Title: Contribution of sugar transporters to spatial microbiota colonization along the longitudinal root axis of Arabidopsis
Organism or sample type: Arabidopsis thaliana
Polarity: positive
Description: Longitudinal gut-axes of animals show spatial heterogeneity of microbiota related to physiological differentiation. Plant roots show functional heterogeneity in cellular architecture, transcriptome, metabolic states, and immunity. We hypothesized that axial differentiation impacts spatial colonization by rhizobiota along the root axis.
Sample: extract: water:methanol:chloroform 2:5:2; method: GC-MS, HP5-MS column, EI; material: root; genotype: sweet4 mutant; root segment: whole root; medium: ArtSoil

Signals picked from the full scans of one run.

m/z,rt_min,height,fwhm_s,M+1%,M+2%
245.1,12.50,1.5e4,2,26,17
231.1,12.50,5.8e3,2,-,-
205.0,12.50,4.3e3,2,-,-
324.9,12.50,2.9e3,2,-,-
489.1,12.50,2.8e3,2,52,-
191.0,12.51,3.2e3,4,-,-
341.0,12.51,3.0e3,4,35,-
217.1,12.55,5.2e3,3,-,-
243.1,12.55,3.0e3,3,-,-
307.1,12.63,7.8e3,2,-,-
217.1,12.64,1.6e4,2,-,-
275.1,12.64,2.7e3,2,29,-
245.1,12.65,6.9e3,4,-,-
129.0,12.67,4.1e3,4,-,-
191.0,12.67,3.6e3,4,-,-
102.0,12.67,3.3e3,2,-,-
335.1,12.67,3.2e3,2,-,-
74.1,12.67,1.5e4,2,-,-
202.0,12.67,1.5e4,2,-,-
258.1,12.67,1.4e4,2,-,-
159.0,12.67,1.2e4,2,-,-
130.0,12.67,9.0e3,2,-,-
190.1,12.67,8.3e3,2,-,-
118.0,12.67,6.5e3,2,-,-
243.1,12.67,6.3e3,2,-,-
204.1,12.67,6.3e3,2,-,-
172.0,12.67,4.3e3,2,-,-
144.0,12.67,4.3e3,2,-,-
259.1,12.67,4.2e3,2,-,-
363.1,12.67,2.6e3,2,34,23
86.0,12.67,2.5e3,2,-,-
100.0,12.67,1.5e4,2,-,-
133.0,12.67,1.4e4,2,-,-
189.1,12.67,1.1e4,2,-,-
213.1,12.67,9.2e3,2,-,-
115.1,12.67,8.8e3,2,-,-
215.1,12.67,8.1e3,2,-,-
333.1,12.67,6.7e3,2,32,-
348.2,12.67,6.1e3,2,-,-
305.1,12.67,5.9e3,2,34,-
72.1,12.67,5.7e3,2,-,-
114.1,12.67,5.6e3,2,-,-
203.1,12.67,5.2e3,2,-,-
216.1,12.67,5.1e3,2,-,-
128.0,12.67,4.9e3,2,-,-
336.1,12.67,3.7e3,2,28,14
101.0,12.67,3.6e3,2,-,-
214.0,12.67,3.3e3,1,-,-
221.0,12.67,3.0e3,4,-,-
169.0,12.67,3.0e3,2,-,-
316.1,12.67,2.9e3,2,34,25
244.1,12.67,2.9e3,2,-,-
160.0,12.67,2.8e3,2,-,-
84.0,12.67,2.8e3,3,-,-
119.0,12.67,2.2e3,3,-,-
347.1,12.67,2.2e3,2,-,-
246.1,12.68,5.1e3,2,-,-
408.2,12.68,3.8e3,2,43,26
174.0,12.68,2.8e3,2,-,-
349.1,12.68,2.5e3,2,38,-
308.1,12.68,2.4e3,2,-,-
103.0,12.68,1.4e4,3,12,-
271.1,12.68,9.1e3,2,28,22
307.1,12.69,7.3e3,2,-,-
451.1,12.69,3.9e3,2,35,25
174.1,12.75,4.5e3,2,-,-
231.0,12.78,2.5e3,1,-,-
197.1,12.79,3.6e3,2,21,-
155.0,12.79,2.2e3,6,-,-
307.1,12.82,1.8e4,2,28,15
205.1,12.82,5.2e3,2,24,-
277.1,12.82,3.8e3,2,-,-
89.0,12.82,2.3e3,4,-,-
233.1,12.82,2.2e3,2,-,-
189.0,12.82,7.0e3,2,-,-
160.0,12.82,3.2e3,2,-,-
187.1,12.83,2.9e3,2,-,-
191.0,12.83,2.9e3,3,-,-
169.0,12.83,2.3e3,2,-,-
416.2,12.83,3.2e3,2,42,26
204.1,12.84,5.2e3,3,-,-
113.0,12.86,2.6e3,2,-,-
159.0,12.86,2.3e3,2,-,-
87.0,12.86,2.2e3,3,-,-
84.0,12.86,1.1e4,2,-,-
157.1,12.86,1.0e4,2,-,-
83.1,12.86,9.1e3,2,-,-
90.0,12.86,8.9e3,2,-,-
158.0,12.86,7.6e3,2,-,-
116.0,12.86,7.3e3,2,-,-
275.1,12.86,5.1e3,2,27,-
230.1,12.86,4.2e3,2,-,-
139.0,12.86,3.6e3,2,-,-
115.0,12.86,3.5e3,3,-,-
142.0,12.86,2.5e3,2,-,-
140.0,12.86,2.5e3,2,-,-
61.0,12.86,2.2e3,2,-,-
229.1,12.86,7.1e3,2,-,-
258.1,12.86,3.4e3,2,-,-
172.1,12.86,3.2e3,2,-,-
146.1,12.86,3.0e3,2,-,-
257.1,12.86,2.4e3,2,-,-
231.1,12.86,2.3e3,2,-,-
243.1,12.87,6.6e3,2,-,-
220.0,12.87,2.7e3,2,-,-
166.0,12.90,5.3e3,2,-,-
224.0,12.90,3.5e3,2,-,-
181.0,12.90,3.3e3,2,-,-
240.0,12.90,2.2e3,2,-,-
255.1,12.90,2.8e3,2,-,-
199.1,12.90,1.2e4,1,17,-
128.0,12.91,4.0e3,2,-,-
165.0,12.91,3.0e3,2,-,-
146.1,12.91,2.9e3,3,-,-
105.0,12.91,2.6e3,5,-,-
171.0,12.91,2.2e3,3,-,-
292.2,12.92,2.0e4,2,28,7
129.0,12.92,1.6e4,2,-,-
221.1,12.92,8.5e3,2,23,-
217.1,12.92,7.9e3,2,-,-
306.1,12.92,5.9e3,2,-,-
288.1,12.92,5.1e3,2,30,15
145.0,12.92,4.8e3,2,-,-
261.1,12.92,3.0e3,2,-,-
203.0,12.92,2.3e3,2,-,-
243.1,12.92,2.2e3,2,-,-
275.1,12.92,9.2e3,2,29,-
307.1,12.92,2.7e3,2,-,-
244.1,12.92,2.2e3,2,-,-
200.0,12.95,2.4e3,2,-,-
82.0,12.95,2.8e3,3,-,-
348.1,12.95,2.2e3,2,-,-
96.0,12.96,3.0e3,2,-,-
81.1,12.96,2.5e3,3,-,-
231.1,12.96,6.4e3,2,-,-
83.1,12.96,4.9e3,2,-,-
98.1,12.96,3.5e3,3,-,-
180.1,12.96,3.3e3,2,-,-
111.1,12.96,2.5e3,2,-,-
95.0,12.96,2.3e3,2,-,-
160.1,12.96,1.5e4,2,-,-
321.1,12.96,7.3e3,2,32,19
123.1,12.96,4.6e3,2,-,-
161.0,12.96,3.7e3,2,-,-
305.1,12.96,2.9e3,2,-,-
189.0,12.97,8.9e3,2,-,-
84.1,12.97,5.6e3,2,-,-
137.1,12.97,4.2e3,2,-,-
179.1,12.97,3.5e3,2,-,-
278.1,12.97,3.5e3,2,-,-
190.0,12.97,2.4e3,2,-,-
99.1,12.97,5.6e3,2,-,-
109.0,12.97,2.6e3,2,-,-
230.0,12.97,2.4e3,3,-,-
232.1,12.98,3.3e3,3,-,-
245.1,12.98,4.5e3,3,-,-
257.0,12.99,2.7e3,2,-,-
256.0,12.99,2.4e3,2,-,-
345.1,12.99,8.8e3,2,28,20
255.1,12.99,6.0e3,2,-,-
360.1,12.99,2.3e3,2,38,-
319.1,13.01,4.1e3,3,-,-
307.1,13.01,3.8e3,2,-,-
86.0,13.02,1.2e4,2,-,-
267.1,13.02,9.1e3,2,21,11
72.1,13.02,8.9e3,2,-,-
98.0,13.02,8.6e3,2,-,-
84.0,13.02,8.5e3,2,-,-
139.0,13.02,6.7e3,2,14,-
70.0,13.02,6.2e3,2,-,-
224.0,13.02,5.9e3,1,21,16
83.1,13.02,4.0e3,2,-,-
164.9,13.02,2.2e3,2,-,-
236.0,13.02,5.6e3,2,21,15
252.0,13.02,4.3e3,2,18,17
85.1,13.02,4.2e3,3,-,-
112.0,13.02,3.7e3,2,-,-
272.1,13.03,5.5e3,2,-,-
82.1,13.03,2.4e3,2,-,-
115.0,13.03,3.4e3,3,-,-
273.1,13.03,3.1e3,2,31,-
244.1,13.03,3.0e3,2,-,-
99.0,13.03,2.4e3,1,-,-
189.0,13.04,1.9e4,2,-,-
103.0,13.04,1.4e4,2,-,-
243.1,13.04,8.6e3,2,-,-
117.0,13.04,8.4e3,2,-,-
143.0,13.04,8.1e3,2,-,-
161.0,13.04,6.7e3,1,13,26
155.0,13.04,5.2e3,2,-,-
142.0,13.04,4.8e3,2,-,-
116.0,13.04,4.1e3,2,-,-
81.0,13.04,3.4e3,2,-,-
245.1,13.04,3.1e3,2,-,-
332.2,13.04,2.7e3,1,-,-
231.1,13.04,2.5e3,2,-,-
203.0,13.04,2.3e3,2,-,-
169.0,13.04,2.2e3,2,-,-
133.0,13.04,1.1e4,2,-,-
190.1,13.04,4.7e3,2,-,-
